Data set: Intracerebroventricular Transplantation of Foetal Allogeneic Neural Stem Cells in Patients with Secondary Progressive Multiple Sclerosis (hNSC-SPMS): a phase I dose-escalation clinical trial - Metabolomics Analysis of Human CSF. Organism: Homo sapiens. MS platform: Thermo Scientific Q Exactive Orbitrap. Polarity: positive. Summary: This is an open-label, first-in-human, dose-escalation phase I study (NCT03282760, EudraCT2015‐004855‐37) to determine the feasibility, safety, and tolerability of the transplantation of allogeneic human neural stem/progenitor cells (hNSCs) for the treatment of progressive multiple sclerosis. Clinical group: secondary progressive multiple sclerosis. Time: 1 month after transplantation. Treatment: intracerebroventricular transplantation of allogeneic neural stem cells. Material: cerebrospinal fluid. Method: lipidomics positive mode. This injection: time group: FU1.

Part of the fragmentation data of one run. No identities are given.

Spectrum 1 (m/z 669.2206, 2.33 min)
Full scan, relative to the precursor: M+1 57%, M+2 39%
> 59.061 999

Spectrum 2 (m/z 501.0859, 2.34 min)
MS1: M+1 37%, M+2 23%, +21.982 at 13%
> 58.922 625
> 117.951 652
> 176.168 643
> 280.759 683
> 408.417 999
> 414.284 898

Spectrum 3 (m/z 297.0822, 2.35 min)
> 91.058 269
> 225.043 124
> 237.080 185
> 256.263 118
> 265.020 70
> 266.998 164
> 281.050 243
> 283.030 999

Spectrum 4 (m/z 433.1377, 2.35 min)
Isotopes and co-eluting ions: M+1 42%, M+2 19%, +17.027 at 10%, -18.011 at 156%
> 73.048 137
> 91.058 999
> 93.055 65
> 125.005 58
> 250.871 65
> 344.976 204
> 346.974 74
> 359.028 257
> 363.028 126

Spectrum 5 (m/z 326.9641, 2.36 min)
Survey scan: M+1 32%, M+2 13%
> 59.917 857
> 60.479 870
> 107.189 999

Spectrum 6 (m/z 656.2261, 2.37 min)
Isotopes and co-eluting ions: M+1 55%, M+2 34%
> 56.063 627
> 83.909 812
> 132.087 827
> 132.097 869
> 293.746 999
> 358.812 940
> 433.819 822

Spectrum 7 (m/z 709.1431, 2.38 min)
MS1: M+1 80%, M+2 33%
> 50.959 506
> 53.987 578
> 62.978 655
> 85.995 617
> 163.808 739
> 576.754 999
> 608.637 664

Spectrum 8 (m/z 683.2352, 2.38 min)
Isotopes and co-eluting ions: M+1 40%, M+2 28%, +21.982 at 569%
> 53.991 512
> 109.886 687
> 130.941 642
> 166.892 699
> 281.722 999
> 337.257 823

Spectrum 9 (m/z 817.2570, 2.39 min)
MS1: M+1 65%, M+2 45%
> 59.061 999
> 65.001 62
> 72.096 68
> 72.916 68
> 109.864 67
> 192.834 82
> 256.263 71
> 283.964 92
> 294.950 100
> 537.910 90

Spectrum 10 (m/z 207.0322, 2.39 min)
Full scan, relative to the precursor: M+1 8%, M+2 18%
> 73.551 759
> 92.155 999
> 93.047 929
> 99.599 828
> 121.392 873

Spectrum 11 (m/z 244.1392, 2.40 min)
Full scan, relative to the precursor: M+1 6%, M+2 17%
> 101.009 82
> 119.019 999
> 124.025 44
> 137.029 630
> 142.035 589
> 160.046 264
> 161.066 776
> 179.076 614
> 226.062 48
> 228.041 182

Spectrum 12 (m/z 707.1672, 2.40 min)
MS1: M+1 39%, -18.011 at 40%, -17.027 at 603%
> 55.030 685
> 126.948 731
> 167.053 746
> 222.969 871
> 666.983 999

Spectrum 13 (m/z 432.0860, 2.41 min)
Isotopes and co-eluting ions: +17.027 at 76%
> 73.048 186
> 91.058 999
> 91.912 152
> 174.889 152
> 362.027 446

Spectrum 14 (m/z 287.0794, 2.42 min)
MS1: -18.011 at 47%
> 59.909 261
> 150.855 241
> 227.022 999
> 227.039 470
> 229.000 498
> 247.013 323

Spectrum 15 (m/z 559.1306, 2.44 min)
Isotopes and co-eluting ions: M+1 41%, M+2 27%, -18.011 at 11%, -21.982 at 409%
> 51.949 525
> 58.771 530
> 68.386 574
> 99.169 599
> 121.224 592
> 139.406 581
> 147.306 701
> 154.771 636
> 460.550 747
> 559.129 999

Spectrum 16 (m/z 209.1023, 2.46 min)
> 135.080 494
> 149.023 598
> 149.044 107
> 167.055 999
> 169.035 66
> 209.102 72

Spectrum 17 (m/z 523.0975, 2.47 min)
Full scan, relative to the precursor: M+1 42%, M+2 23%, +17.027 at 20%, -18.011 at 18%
> 56.022 66
> 73.047 143
> 91.058 999
> 108.892 78
> 167.055 208
> 225.043 99
> 250.248 73
> 304.996 90
> 359.028 279
> 418.994 108

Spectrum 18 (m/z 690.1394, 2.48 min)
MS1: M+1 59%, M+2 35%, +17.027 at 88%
> 91.058 856
> 149.923 363
> 167.055 753
> 237.114 400
> 306.067 411
> 534.967 999
> 600.677 410

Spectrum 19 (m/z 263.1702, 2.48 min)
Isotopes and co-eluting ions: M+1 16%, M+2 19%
> 101.009 111
> 104.993 144
> 106.906 67
> 119.019 999
> 137.030 698
> 161.040 156
> 161.066 965
> 179.052 143
> 179.076 875
> 245.259 70

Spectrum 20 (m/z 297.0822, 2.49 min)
> 73.047 79
> 91.058 240
> 136.025 44
> 204.057 49
> 225.043 149
> 237.078 60
> 256.264 120
> 266.999 118
> 281.050 242
> 283.030 999

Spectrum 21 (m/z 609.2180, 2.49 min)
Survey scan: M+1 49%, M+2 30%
> 59.061 999
> 98.976 62
> 267.151 55
> 438.515 70
> 551.962 64

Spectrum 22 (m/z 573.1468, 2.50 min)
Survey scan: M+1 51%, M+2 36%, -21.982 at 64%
> 50.963 168
> 57.026 224
> 63.909 192
> 70.091 184
> 85.046 182
> 123.028 208
> 302.056 214
> 573.146 999

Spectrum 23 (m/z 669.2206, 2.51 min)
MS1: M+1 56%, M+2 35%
> 53.008 43
> 59.061 999
> 69.052 45
> 91.058 66
> 106.857 56
> 151.877 56
> 199.156 65
> 480.163 56
> 495.593 57

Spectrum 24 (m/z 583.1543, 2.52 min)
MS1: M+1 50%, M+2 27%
> 54.915 53
> 73.048 188
> 91.058 999
> 111.853 64
> 115.041 63
> 418.993 87

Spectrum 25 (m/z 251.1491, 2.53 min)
> 81.979 69
> 105.970 95
> 135.081 283
> 149.023 233
> 149.045 165
> 167.055 999
> 209.102 208

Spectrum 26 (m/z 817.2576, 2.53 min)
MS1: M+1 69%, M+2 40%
> 59.061 999
> 84.969 248
> 556.592 368
> 693.220 310

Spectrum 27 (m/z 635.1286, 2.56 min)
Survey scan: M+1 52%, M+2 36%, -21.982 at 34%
> 91.058 810
> 212.111 588
> 509.723 587
> 635.129 999

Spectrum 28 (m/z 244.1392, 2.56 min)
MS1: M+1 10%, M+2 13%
> 101.009 107
> 119.019 999
> 137.030 598
> 142.035 572
> 160.045 279
> 161.066 702
> 179.076 712
> 184.083 45

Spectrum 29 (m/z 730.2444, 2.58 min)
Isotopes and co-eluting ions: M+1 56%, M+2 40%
> 97.116 873
> 116.306 973
> 170.428 929
> 217.740 892
> 396.923 999

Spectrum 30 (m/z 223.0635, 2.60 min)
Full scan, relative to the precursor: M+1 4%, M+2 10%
> 73.048 64
> 86.922 52
> 104.041 72
> 127.939 75
> 172.200 57
> 181.973 58
> 207.033 201
> 223.064 999

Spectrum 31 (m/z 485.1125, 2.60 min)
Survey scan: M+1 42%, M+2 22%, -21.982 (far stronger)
> 66.236 802
> 90.488 951
> 93.312 927
> 115.920 999
> 195.420 947
> 430.056 979
> 453.083 963

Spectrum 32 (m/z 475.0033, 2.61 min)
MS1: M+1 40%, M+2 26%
> 51.952 207
> 66.009 261
> 72.960 214
> 91.058 999
> 226.935 297

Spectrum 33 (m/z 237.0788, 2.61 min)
> 52.016 152
> 59.356 170
> 60.111 162
> 60.252 150
> 66.645 176
> 68.385 173
> 85.871 164
> 87.499 162
> 179.410 177
> 237.079 999

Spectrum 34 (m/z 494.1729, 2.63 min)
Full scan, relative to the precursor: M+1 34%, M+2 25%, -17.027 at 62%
> 56.586 809
> 68.964 802
> 71.422 856
> 84.446 964
> 89.696 980
> 91.509 954
> 128.640 999
> 156.989 931
> 164.641 971

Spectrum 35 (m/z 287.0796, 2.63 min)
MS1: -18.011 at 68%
> 61.016 669
> 63.974 749
> 101.084 688
> 129.840 726
> 227.022 999

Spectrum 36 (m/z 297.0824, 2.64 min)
> 69.002 54
> 73.048 94
> 78.980 50
> 91.058 221
> 146.937 51
> 225.042 136
> 256.263 140
> 266.999 150
> 281.052 219
> 283.030 999

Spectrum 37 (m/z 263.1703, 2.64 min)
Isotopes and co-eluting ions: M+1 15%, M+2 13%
> 104.993 118
> 111.034 48
> 119.019 857
> 137.030 633
> 158.048 48
> 161.041 86
> 161.066 999
> 179.076 819
> 195.099 52
> 203.113 51

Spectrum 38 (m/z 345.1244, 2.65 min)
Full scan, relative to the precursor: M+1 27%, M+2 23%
> 70.930 107
> 173.838 133
> 261.030 999
> 301.733 134

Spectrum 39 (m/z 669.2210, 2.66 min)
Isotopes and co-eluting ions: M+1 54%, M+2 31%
> 52.073 143
> 59.061 999
> 91.058 441
> 98.136 136
> 128.898 141
> 149.925 173
> 154.116 144
> 167.055 322
> 170.195 155
> 240.120 183

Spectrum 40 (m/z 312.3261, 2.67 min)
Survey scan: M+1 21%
> 57.372 559
> 77.275 641
> 173.644 662
> 215.604 830
> 260.594 677
> 312.326 999

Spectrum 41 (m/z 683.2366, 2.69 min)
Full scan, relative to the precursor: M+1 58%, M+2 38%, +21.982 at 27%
> 59.061 999
> 75.048 66
> 120.917 70
> 282.755 83
> 325.361 84
> 515.346 95
> 547.163 95

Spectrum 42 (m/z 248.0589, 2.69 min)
> 57.116 297
> 73.530 285
> 77.342 313
> 103.194 329
> 105.476 331
> 131.706 298
> 145.081 308
> 170.500 289
> 182.813 290
> 225.043 999

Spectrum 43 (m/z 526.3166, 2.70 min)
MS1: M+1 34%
> 50.723 618
> 70.464 776
> 98.598 794
> 99.024 886
> 203.572 999
> 248.964 824

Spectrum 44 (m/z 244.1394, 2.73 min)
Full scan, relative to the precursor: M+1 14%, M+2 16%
> 101.009 90
> 119.019 999
> 137.029 684
> 142.035 613
> 160.045 356
> 161.045 47
> 161.066 874
> 179.076 720
> 184.082 59

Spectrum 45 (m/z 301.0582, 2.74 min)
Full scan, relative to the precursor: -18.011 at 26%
> 72.063 442
> 74.989 448
> 83.035 490
> 235.283 450
> 301.060 999

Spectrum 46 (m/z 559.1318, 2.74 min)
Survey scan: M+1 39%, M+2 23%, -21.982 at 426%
> 76.424 803
> 86.000 930
> 93.297 825
> 104.256 856
> 104.624 852
> 107.966 946
> 119.589 833
> 253.427 902
> 281.162 999
> 352.614 822

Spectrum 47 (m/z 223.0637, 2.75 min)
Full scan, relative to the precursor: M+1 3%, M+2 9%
> 118.435 76
> 153.712 85
> 170.093 89
> 207.032 106
> 223.063 999

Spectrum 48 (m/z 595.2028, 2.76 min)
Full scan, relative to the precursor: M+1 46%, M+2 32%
> 59.061 999
> 78.994 419
> 91.058 500
> 129.831 307
> 381.129 378
> 491.084 390

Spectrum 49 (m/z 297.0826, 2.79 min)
> 91.058 250
> 101.876 63
> 225.043 101
> 256.264 177
> 267.000 152
> 281.051 204
> 283.030 999

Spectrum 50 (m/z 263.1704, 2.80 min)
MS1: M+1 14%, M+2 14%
> 84.009 41
> 101.009 91
> 119.019 924
> 137.030 601
> 161.041 165
> 161.066 999
> 179.052 89
> 179.076 851
> 249.869 45

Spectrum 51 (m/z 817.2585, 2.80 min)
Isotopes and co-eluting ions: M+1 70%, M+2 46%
> 59.061 999
> 80.008 455
> 132.987 630
> 574.021 475
> 618.455 492
> 668.722 543
> 766.554 619

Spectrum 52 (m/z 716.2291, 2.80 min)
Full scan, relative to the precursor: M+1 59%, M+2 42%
> 50.003 489
> 174.125 649
> 178.932 626
> 237.079 806
> 299.063 664
> 355.071 999

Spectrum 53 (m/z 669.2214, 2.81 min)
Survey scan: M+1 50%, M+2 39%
> 59.061 999
> 91.058 498
> 193.927 478
> 225.819 494
> 357.870 544
> 389.099 470
> 444.997 468
> 456.767 509

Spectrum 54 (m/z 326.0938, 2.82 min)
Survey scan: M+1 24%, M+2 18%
> 64.204 166
> 68.539 168
> 74.431 171
> 95.949 235
> 118.577 182
> 221.459 221
> 245.528 176
> 261.031 999
> 302.570 208

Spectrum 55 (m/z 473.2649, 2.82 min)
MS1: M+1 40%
> 51.660 739
> 84.727 927
> 89.971 967
> 96.389 999
> 114.183 861
> 117.074 970
> 136.184 776
> 149.857 948
> 224.398 991

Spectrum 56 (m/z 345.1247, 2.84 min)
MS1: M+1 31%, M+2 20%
> 54.778 94
> 55.890 93
> 59.296 121
> 63.739 117
> 72.816 127
> 88.282 144
> 261.031 999

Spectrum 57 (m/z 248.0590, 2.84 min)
> 52.342 371
> 63.748 348
> 68.876 348
> 70.587 338
> 71.248 359
> 225.043 999

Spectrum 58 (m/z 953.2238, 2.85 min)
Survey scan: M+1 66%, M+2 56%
> 181.956 747
> 183.012 705
> 268.281 858
> 278.131 849
> 285.801 999
> 337.793 805
> 909.997 858

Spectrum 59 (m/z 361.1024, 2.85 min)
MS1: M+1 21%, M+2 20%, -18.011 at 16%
> 97.083 477
> 155.072 606
> 231.832 672
> 277.007 999
> 289.137 569

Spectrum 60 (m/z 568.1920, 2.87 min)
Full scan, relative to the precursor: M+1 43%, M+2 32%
> 59.604 800
> 104.490 999
> 124.378 989
> 129.968 839
> 196.748 964
> 210.572 893
> 219.512 938
> 246.362 924

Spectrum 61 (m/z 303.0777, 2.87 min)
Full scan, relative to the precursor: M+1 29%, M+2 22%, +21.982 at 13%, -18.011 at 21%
> 53.710 834
> 68.433 843
> 76.563 921
> 87.550 894
> 105.466 895
> 137.807 869
> 166.521 836
> 171.273 939
> 196.423 999
> 290.579 882

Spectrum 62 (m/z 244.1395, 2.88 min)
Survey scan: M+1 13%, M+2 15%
> 101.009 94
> 119.019 999
> 137.030 707
> 142.035 559
> 160.046 250
> 161.066 794
> 179.052 60
> 179.076 605

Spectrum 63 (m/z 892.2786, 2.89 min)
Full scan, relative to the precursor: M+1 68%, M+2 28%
> 72.874 729
> 84.871 751
> 108.995 862
> 229.200 999

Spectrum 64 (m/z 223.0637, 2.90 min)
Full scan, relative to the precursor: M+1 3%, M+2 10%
> 68.963 65
> 76.101 71
> 88.909 76
> 116.094 79
> 207.033 137
> 223.063 999

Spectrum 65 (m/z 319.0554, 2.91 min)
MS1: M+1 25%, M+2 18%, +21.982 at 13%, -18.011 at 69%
> 62.480 700
> 67.935 703
> 77.539 666
> 85.658 714
> 87.389 728
> 137.223 818
> 140.164 722
> 144.983 762
> 154.609 721
> 155.691 999

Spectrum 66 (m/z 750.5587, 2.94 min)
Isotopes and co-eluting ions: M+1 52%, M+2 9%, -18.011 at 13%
> 88.113 999
> 225.797 396
> 230.272 390
> 389.086 405
> 431.733 448

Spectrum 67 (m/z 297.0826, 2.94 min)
> 59.010 78
> 66.026 78
> 91.058 306
> 102.011 72
> 225.044 210
> 256.263 251
> 266.999 257
> 281.051 335
> 283.031 999

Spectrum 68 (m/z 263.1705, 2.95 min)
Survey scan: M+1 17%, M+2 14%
> 101.009 54
> 119.019 999
> 137.030 649
> 161.040 272
> 161.066 931
> 179.052 124
> 179.076 765
> 203.113 48

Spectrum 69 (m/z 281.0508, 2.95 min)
> 53.113 683
> 61.787 815
> 81.792 940
> 96.124 999
> 130.944 869
> 131.421 865
> 139.691 940
> 141.750 943
> 197.845 971
> 243.341 999

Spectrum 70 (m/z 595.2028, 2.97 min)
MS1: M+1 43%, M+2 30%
> 59.061 999
> 61.017 344
> 75.072 404
> 94.112 425
> 109.967 414
> 273.952 478
> 341.276 448

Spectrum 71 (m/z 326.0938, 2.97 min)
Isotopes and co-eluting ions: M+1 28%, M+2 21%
> 53.181 100
> 58.198 88
> 85.367 103
> 101.729 106
> 137.727 109
> 151.387 110
> 152.380 104
> 232.386 130
> 261.031 999

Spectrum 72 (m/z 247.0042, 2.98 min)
> 104.993 992
> 108.018 265
> 121.993 412
> 124.087 999
> 139.028 315
> 140.004 698
> 163.019 318
> 164.040 378
> 182.051 504
> 205.989 291

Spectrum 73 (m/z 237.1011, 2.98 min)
> 57.716 738
> 63.591 840
> 106.527 999

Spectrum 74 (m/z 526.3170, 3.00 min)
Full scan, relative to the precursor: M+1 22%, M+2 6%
> 77.091 781
> 79.067 788
> 127.105 999
> 140.989 770
> 145.852 812

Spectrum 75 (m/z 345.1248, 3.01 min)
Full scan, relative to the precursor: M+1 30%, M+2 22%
> 61.059 54
> 134.129 46
> 146.105 47
> 261.030 999
> 265.842 52

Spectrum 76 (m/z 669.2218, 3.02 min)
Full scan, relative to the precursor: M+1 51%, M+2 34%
> 51.582 369
> 56.551 342
> 59.061 999
> 63.807 345
> 88.314 362
> 117.314 383
> 118.124 427
> 151.319 403
> 174.563 449
> 238.378 440

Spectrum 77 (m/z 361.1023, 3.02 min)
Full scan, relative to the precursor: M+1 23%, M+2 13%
> 58.554 151
> 69.519 180
> 91.220 172
> 102.098 212
> 117.544 200
> 146.467 208
> 147.234 220
> 258.997 290
> 277.008 999

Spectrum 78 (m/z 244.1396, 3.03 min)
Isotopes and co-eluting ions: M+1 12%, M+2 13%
> 101.009 90
> 119.019 999
> 137.030 750
> 142.035 688
> 160.045 350
> 161.041 80
> 161.066 913
> 179.053 49
> 179.076 837
> 184.082 52

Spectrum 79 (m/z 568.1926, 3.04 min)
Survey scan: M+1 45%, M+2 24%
> 73.925 598
> 205.092 649
> 409.415 763
> 428.041 765
> 530.853 999
> 538.000 755

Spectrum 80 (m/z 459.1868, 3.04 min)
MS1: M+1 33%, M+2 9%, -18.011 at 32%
> 71.062 513
> 79.988 539
> 204.150 622
> 290.772 609
> 304.003 638
> 383.670 614
> 394.377 683
> 399.165 999

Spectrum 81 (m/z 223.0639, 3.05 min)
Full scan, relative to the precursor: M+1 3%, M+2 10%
> 61.370 95
> 68.638 118
> 91.058 191
> 96.324 97
> 113.736 111
> 152.356 113
> 207.033 102
> 223.064 999

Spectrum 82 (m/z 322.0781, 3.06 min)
> 52.511 291
> 65.594 354
> 69.333 296
> 88.642 359
> 108.024 336
> 115.234 321
> 118.868 322
> 299.061 999

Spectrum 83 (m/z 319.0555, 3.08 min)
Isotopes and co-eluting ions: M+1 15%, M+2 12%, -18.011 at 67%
> 68.591 604
> 75.869 681
> 92.155 835
> 104.794 684
> 111.299 828
> 175.867 912
> 261.131 719
> 302.158 999

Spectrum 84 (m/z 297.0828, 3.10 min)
> 70.979 86
> 73.048 96
> 91.058 227
> 225.043 224
> 256.264 259
> 266.999 117
> 270.230 106
> 281.052 263
> 283.030 999
> 283.958 84

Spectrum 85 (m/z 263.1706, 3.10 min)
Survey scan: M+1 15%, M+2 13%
> 101.009 71
> 119.019 969
> 137.030 571
> 161.028 40
> 161.040 231
> 161.066 999
> 179.052 174
> 179.076 818
> 203.113 52

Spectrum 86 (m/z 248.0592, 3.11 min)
> 51.265 507
> 57.182 587
> 84.750 570
> 86.862 644
> 96.316 569
> 110.198 695
> 122.442 622
> 124.800 630
> 176.209 918
> 225.042 999

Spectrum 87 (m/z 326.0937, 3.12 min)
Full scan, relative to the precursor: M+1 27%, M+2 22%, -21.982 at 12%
> 80.292 114
> 122.449 137
> 261.031 999

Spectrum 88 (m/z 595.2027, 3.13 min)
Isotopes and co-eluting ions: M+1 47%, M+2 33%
> 59.061 990
> 99.966 904
> 114.980 993
> 128.042 911
> 156.929 983
> 158.895 920
> 276.219 839
> 551.550 999

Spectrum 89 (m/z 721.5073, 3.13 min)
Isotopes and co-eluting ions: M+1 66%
> 59.061 999
> 86.978 391
> 243.069 416
> 264.149 485

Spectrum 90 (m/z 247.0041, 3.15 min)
> 104.993 899
> 124.087 572
> 140.004 806
> 163.020 691
> 182.026 523
> 182.051 783
> 205.003 362
> 205.988 999

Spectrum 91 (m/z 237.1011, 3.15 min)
> 64.011 716
> 70.015 742
> 75.104 787
> 135.922 871
> 194.995 999
> 199.843 822

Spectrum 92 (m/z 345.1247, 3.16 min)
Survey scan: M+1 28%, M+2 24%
> 78.910 52
> 169.896 51
> 261.031 999
> 261.061 60

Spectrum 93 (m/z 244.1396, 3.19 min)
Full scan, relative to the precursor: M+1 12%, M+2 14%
> 101.009 68
> 119.019 999
> 137.030 679
> 142.035 579
> 160.046 297
> 161.041 83
> 161.066 793
> 179.052 45
> 179.076 680

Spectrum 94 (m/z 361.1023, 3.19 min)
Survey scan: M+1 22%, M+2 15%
> 69.388 155
> 74.241 142
> 77.486 148
> 91.655 161
> 100.901 170
> 105.702 158
> 258.998 361
> 277.007 999

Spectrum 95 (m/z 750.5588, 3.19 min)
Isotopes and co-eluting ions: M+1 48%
> 53.739 248
> 65.345 273
> 65.545 248
> 70.560 244
> 88.113 999
> 141.638 306
> 153.860 267
> 155.710 258
> 184.709 352
> 636.231 301

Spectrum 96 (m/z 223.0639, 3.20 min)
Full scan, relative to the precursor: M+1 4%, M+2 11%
> 50.004 81
> 93.003 125
> 207.033 139
> 223.064 999

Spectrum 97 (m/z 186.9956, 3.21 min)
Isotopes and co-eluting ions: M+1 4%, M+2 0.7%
> 51.101 61
> 59.671 58
> 70.427 61
> 75.398 53
> 85.776 61
> 104.993 999
> 121.993 75
> 140.004 116

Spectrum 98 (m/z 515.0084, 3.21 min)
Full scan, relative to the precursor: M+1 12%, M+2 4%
> 104.993 999
> 193.950 816
> 292.863 819
> 319.210 987
> 443.896 836

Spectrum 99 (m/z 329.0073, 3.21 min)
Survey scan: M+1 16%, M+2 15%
> 55.773 327
> 55.796 323
> 80.903 339
> 85.561 302
> 91.426 326
> 104.993 999
> 218.289 306
> 268.702 455

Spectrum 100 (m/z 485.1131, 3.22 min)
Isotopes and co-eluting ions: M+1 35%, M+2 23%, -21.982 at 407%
> 89.937 642
> 135.081 999
> 202.784 749
> 210.120 810
> 262.830 718

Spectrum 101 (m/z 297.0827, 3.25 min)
> 91.058 251
> 215.858 85
> 225.043 100
> 256.264 223
> 266.999 167
> 279.821 86
> 280.763 70
> 281.052 243
> 283.030 999

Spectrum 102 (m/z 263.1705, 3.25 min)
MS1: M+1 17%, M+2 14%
> 101.009 76
> 119.019 999
> 137.029 671
> 161.040 304
> 161.066 980
> 179.052 176
> 179.076 921
> 203.112 50

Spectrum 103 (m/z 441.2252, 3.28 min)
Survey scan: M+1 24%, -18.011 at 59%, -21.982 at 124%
> 63.074 529
> 63.917 520
> 119.994 487
> 188.891 570
> 267.941 585
> 441.221 999

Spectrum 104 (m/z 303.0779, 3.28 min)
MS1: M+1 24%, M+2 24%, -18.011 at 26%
> 74.632 702
> 115.677 999
> 122.384 785
> 198.904 892
> 257.745 896
> 271.005 840
> 282.628 887

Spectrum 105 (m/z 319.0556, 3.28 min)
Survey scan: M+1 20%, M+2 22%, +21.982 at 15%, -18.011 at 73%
> 56.741 769
> 127.703 924
> 154.971 882
> 175.946 838
> 190.767 999
> 294.412 894

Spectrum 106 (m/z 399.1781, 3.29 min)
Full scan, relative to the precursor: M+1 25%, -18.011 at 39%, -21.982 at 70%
> 85.085 360
> 86.048 390
> 93.928 383
> 121.900 358
> 159.835 427
> 211.115 371
> 399.177 999

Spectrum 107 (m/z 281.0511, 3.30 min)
> 57.137 725
> 70.289 777
> 75.668 790
> 76.514 766
> 86.076 831
> 96.587 917
> 165.430 999
> 167.650 855
> 189.199 890
> 255.808 822

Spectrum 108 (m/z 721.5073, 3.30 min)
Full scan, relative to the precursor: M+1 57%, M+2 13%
> 59.061 999
> 178.141 780
> 185.885 844
> 476.295 807

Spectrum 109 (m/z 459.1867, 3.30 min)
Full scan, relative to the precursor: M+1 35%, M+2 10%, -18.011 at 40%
> 80.906 999
> 87.005 833
> 138.139 970
> 191.849 947
> 195.251 850

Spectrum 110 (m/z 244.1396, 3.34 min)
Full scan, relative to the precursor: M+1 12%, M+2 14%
> 101.009 121
> 119.019 999
> 137.030 659
> 142.035 579
> 160.046 269
> 161.041 91
> 161.066 699
> 179.052 52
> 179.076 599

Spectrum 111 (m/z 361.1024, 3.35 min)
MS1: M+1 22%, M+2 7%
> 59.009 130
> 80.940 146
> 100.923 154
> 118.837 155
> 177.874 161
> 228.857 165
> 258.998 310
> 277.007 999

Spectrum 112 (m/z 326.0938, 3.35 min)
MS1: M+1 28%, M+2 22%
> 53.212 159
> 74.448 214
> 97.359 191
> 103.450 232
> 105.651 199
> 107.930 212
> 129.477 215
> 201.593 199
> 261.030 999

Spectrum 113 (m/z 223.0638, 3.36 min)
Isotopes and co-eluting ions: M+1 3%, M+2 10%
> 59.141 98
> 63.286 108
> 80.102 89
> 101.847 113
> 129.483 122
> 167.266 111
> 176.399 115
> 207.032 158
> 214.405 107
> 223.064 999

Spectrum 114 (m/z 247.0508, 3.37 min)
> 124.087 913
> 139.028 404
> 140.004 999
> 145.009 406
> 163.021 689
> 164.016 509
> 182.051 443
> 205.003 621
> 205.988 917

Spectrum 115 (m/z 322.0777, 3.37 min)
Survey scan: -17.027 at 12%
> 68.151 555
> 72.157 689
> 76.824 605
> 91.203 614
> 124.198 679
> 150.010 699
> 174.204 766
> 192.436 593
> 203.330 657
> 299.060 999

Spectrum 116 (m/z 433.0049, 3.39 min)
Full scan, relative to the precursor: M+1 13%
> 91.058 743
> 104.993 999
> 151.945 477
> 222.148 480
> 247.017 484

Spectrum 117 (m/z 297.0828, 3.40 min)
> 91.058 358
> 160.857 91
> 176.103 101
> 181.132 91
> 225.043 134
> 256.262 439
> 266.999 247
> 281.051 315
> 283.031 999

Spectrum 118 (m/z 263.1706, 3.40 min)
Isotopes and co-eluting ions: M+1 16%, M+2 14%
> 101.009 92
> 119.019 975
> 137.030 574
> 143.057 62
> 161.040 373
> 161.066 999
> 179.051 245
> 179.076 932
> 203.113 42
